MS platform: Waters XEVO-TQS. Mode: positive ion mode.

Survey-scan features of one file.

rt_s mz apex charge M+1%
226 244.887 1.3e8 - -
226 244.824 1.3e8 - -
226 244.761 1.3e8 - -
226 245.076 1.3e8 - -
226 222.322 1.3e8 - -
226 221.755 1.2e8 - -
228 333.568 1.3e8 - -
228 245.454 1.3e8 - -
228 245.391 1.3e8 - -
228 244.698 1.3e8 - -
228 244.635 1.3e8 - -
230 245.580 1.3e8 - -
230 245.517 1.3e8 - -
230 244.572 1.3e8 - -
232 245.644 1.3e8 - -
234 360.606 1.3e8 - -
234 360.669 1.3e8 - -
234 359.913 1.3e8 - -
234 246.211 1.3e8 - -
234 246.148 1.3e8 2 34
234 246.022 1.3e8 - -
234 245.896 1.3e8 - -
236 359.850 1.3e8 - -
236 246.274 1.3e8 2 24
236 246.085 1.3e8 2 48
236 245.959 1.3e8 - -
236 245.833 1.3e8 - -
236 245.770 1.3e8 - -
236 245.707 1.3e8 - -
236 360.732 1.3e8 - -
236 360.795 1.3e8 - -
236 360.859 1.3e8 - -
236 361.300 1.3e8 2 32
236 359.787 1.3e8 - -
236 361.237 1.2e8 2 47
236 361.363 1.2e8 2 23
236 361.174 1.2e8 2 74
236 360.985 1.2e8 - -
236 361.111 1.2e8 - -
236 361.552 1.1e8 - -
236 361.615 1.1e8 - -
238 332.875 1.3e8 - -
238 332.938 1.3e8 - -
238 333.001 1.3e8 - -
238 333.064 1.3e8 - -
238 332.812 1.3e8 - -
238 333.379 1.3e8 2 32
238 333.127 1.3e8 - -
238 333.190 1.3e8 - -
238 333.253 1.3e8 2 59
238 333.316 1.3e8 2 44
238 332.749 1.3e8 - -
238 246.337 1.3e8 2 27
238 333.568 1.3e8 2 21
238 333.442 1.3e8 2 27
238 333.505 1.3e8 2 22
238 361.426 1.2e8 - -
238 360.922 1.2e8 - -
238 361.489 1.2e8 - -
238 361.048 1.2e8 - -
240 246.400 1.3e8 2 25
240 333.631 1.3e8 2 23
240 246.463 1.3e8 2 25
240 333.694 1.2e8 2 26
240 246.526 8.8e7 2 38
242 304.261 1.3e8 - -
242 304.324 1.3e8 2 26
242 304.450 1.2e8 2 24
242 304.198 1.2e8 2 43
242 304.387 1.2e8 2 24
242 304.135 1.2e8 - -
242 304.072 1.2e8 - -
242 304.513 1.2e8 2 25
242 304.009 1.1e8 - -
242 304.576 1.0e8 2 29
242 303.945 1.0e8 - -
242 303.882 9.2e7 - -
242 303.819 8.3e7 - -
242 304.639 8.1e7 2 37
242 303.756 6.7e7 - -
246 331.740 1.3e8 - -
246 244.509 1.0e8 - -
270 360.543 1.3e8 - -
276 113.903 1.3e8 - -
276 113.966 1.3e8 - -
276 114.029 1.3e8 - -
276 114.092 1.3e8 - -
276 114.155 1.3e8 - -
276 114.218 1.3e8 - -
276 114.281 1.3e8 - -
276 113.840 1.3e8 - -
276 113.714 1.3e8 - -
276 113.777 1.3e8 - -
278 114.344 1.3e8 - -
278 114.407 1.3e8 - -
278 114.470 1.3e8 - -
278 113.588 1.3e8 - -
278 113.651 1.3e8 - -
278 113.525 1.3e8 - -
278 114.533 1.1e8 - -
